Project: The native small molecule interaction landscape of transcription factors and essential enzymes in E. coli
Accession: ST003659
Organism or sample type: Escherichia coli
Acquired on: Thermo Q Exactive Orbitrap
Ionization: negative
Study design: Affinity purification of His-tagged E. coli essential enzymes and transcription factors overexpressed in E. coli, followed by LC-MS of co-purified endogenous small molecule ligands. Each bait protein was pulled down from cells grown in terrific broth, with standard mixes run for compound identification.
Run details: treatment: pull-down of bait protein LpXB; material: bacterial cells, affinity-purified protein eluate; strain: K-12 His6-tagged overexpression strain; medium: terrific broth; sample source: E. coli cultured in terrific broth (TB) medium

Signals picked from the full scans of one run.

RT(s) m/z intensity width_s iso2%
9 193.107 1.1e4 14 -
11 274.887 1.5e4 31 -
11 194.977 1.4e4 31 -
11 426.836 1.2e4 9 -
13 149.955 1.3e4 23 -
13 190.980 1.0e4 18 -
14 229.180 9.4e3 21 -
15 107.049 1.2e4 40 -
16 197.909 1.3e4 14 -
16 348.867 1.2e4 19 -
16 361.863 1.1e4 15 -
18 269.103 1.2e4 21 -
18 225.076 1.1e4 9 -
18 229.071 1.0e4 10 -
18 160.948 9.9e3 10 -
19 144.991 1.2e4 28 -
19 144.102 1.1e4 12 -
20 270.904 1.2e4 42 -
20 156.943 1.2e4 23 -
20 119.052 1.0e4 19 -
22 194.833 1.4e4 31 -
22 135.080 1.4e4 31 -
23 134.023 1.3e4 35 -
24 416.841 8.7e3 12 -
26 352.857 1.4e4 24 -
26 198.076 1.4e4 42 -
26 311.222 1.3e4 32 -
26 245.190 1.2e4 9 -
26 129.036 1.0e4 21 -
26 201.131 9.8e3 8 -
27 168.102 1.3e4 31 -
27 203.055 1.1e4 12 -
27 231.005 1.1e4 23 -
27 221.154 9.4e3 12 -
28 116.961 1.7e4 42 -
28 197.987 1.2e4 6 -
28 214.859 9.3e3 9 -
29 208.934 1.1e4 13 -
31 282.947 1.1e4 15 -
31 162.981 1.0e4 21 -
